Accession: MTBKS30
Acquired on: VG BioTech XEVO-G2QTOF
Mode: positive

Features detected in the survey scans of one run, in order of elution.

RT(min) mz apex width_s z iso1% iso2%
7.53 185.150 1.4e2 2 - - -
7.53 156.991 1.4e2 4 - - -
7.53 171.150 1.3e2 2 - - -
7.53 307.163 1.3e2 2 - - -
7.53 140.995 1.3e2 3 - - -
7.54 223.989 2.1e2 2 - - -
7.54 316.279 1.2e2 4 - - -
7.55 225.179 1.4e2 2 - - -
7.55 195.992 1.2e2 3 - - -
7.55 199.169 1.4e2 2 - - -
7.55 580.315 1.3e2 2 - - -
7.55 169.973 2.6e2 2 - - -
7.55 130.049 1.5e2 2 - - -
7.56 90.506 3.3e2 4 - - -
7.56 188.955 1.6e2 1 - - -
7.56 139.988 3.3e2 3 - - -
7.56 171.139 1.7e2 2 - - -
7.57 153.132 1.7e2 3 - - -
7.57 251.144 1.3e2 2 - - -
7.57 158.002 1.7e2 4 - - -
7.57 182.966 1.1e2 1 - - -
7.57 128.952 1.8e2 1 - - -
7.57 224.166 1.8e2 4 - - -
7.57 580.331 1.5e2 3 - - -
7.57 295.224 1.4e2 3 - - -
7.57 148.057 1.2e2 1 - - -
7.58 195.992 2.2e2 3 - - -
7.60 163.037 2.8e2 3 - - -
7.60 102.034 1.5e2 4 - - -
7.60 281.246 1.2e2 5 - - -
7.60 167.010 1.2e2 2 - - -
7.61 184.989 2.7e2 5 - - -
7.61 148.059 1.7e2 3 - - -
7.61 197.154 1.5e2 3 - - -
7.61 163.043 1.4e2 4 - - -
7.61 174.956 1.2e2 2 - - -
7.61 149.931 2.2e2 8 - - -
7.61 199.173 1.4e2 2 - - -
7.62 139.988 2.4e2 3 - - -
7.62 169.978 1.8e2 1 - - -
7.62 111.518 1.7e2 2 - - -
7.62 177.056 1.3e2 3 - - -
7.62 186.985 1.8e2 3 - - -
7.63 90.508 2.7e2 3 - - -
7.63 186.980 1.4e2 3 - - -
7.63 113.015 1.7e2 2 - - -
7.63 223.991 1.3e2 2 - - -
7.64 251.201 2.3e2 2 - - -
7.64 89.506 1.5e2 2 - - -
7.64 94.043 1.4e2 1 - - -
7.64 147.931 1.4e2 2 - - -
7.64 128.951 2.2e2 2 - - -
7.64 113.019 1.5e2 3 - - -
7.65 184.986 3.8e2 2 - - -
7.66 251.139 1.5e2 2 - - -
7.66 223.988 1.8e2 3 - - -
7.66 190.957 1.4e2 4 - - -
7.66 549.167 1.8e2 1 - - -
7.67 224.162 2.0e2 5 - - -
7.67 165.981 1.6e2 5 - - -
7.67 179.101 1.2e2 1 - - -
7.67 182.963 1.2e2 1 - - -
7.67 99.511 1.2e2 2 - - -
7.68 295.219 1.7e2 3 - - -
7.68 186.979 1.5e2 2 - - -
7.69 199.173 1.9e2 4 - - -
7.70 324.080 2.0e2 3 - - -
7.71 552.226 3.6e2 5 - - -
7.71 514.191 2.2e2 5 - - -
7.71 556.265 1.2e2 2 - - -
7.72 169.977 1.7e2 5 - - -
7.73 305.075 3.3e2 6 - - -
7.73 305.571 2.0e2 3 - - -
7.73 556.250 1.8e2 5 - - -
7.76 224.166 3.1e2 8 - - -
7.76 304.583 1.3e2 4 - - -
7.77 251.197 2.9e2 6 - - -
7.77 91.504 1.9e2 5 - - -
7.77 188.962 1.4e2 2 - - -
7.77 102.033 1.3e2 4 - - -
7.78 269.204 1.7e2 5 - - -
7.78 197.153 1.4e2 9 - - -
7.78 141.985 1.3e2 9 - - -
7.79 295.226 1.4e2 4 - - -
7.79 199.166 1.8e2 2 - - -
7.79 186.978 1.7e2 2 - - -
7.80 181.157 1.5e2 4 - - -
7.81 156.991 3.2e2 2 - - -
7.81 113.017 2.4e2 2 - - -
7.81 188.955 1.3e2 2 - - -
7.81 269.218 2.2e2 2 - - -
7.81 186.955 1.6e2 1 - - -
7.81 128.951 1.4e2 2 - - -
7.81 182.961 1.4e2 1 - - -
7.82 251.193 1.7e2 2 - - -
7.82 181.162 1.2e2 1 - - -
7.82 213.183 1.5e2 1 - - -
7.82 140.994 1.3e2 3 - - -
7.83 188.961 1.2e2 4 - - -
7.83 147.929 1.6e2 3 - - -
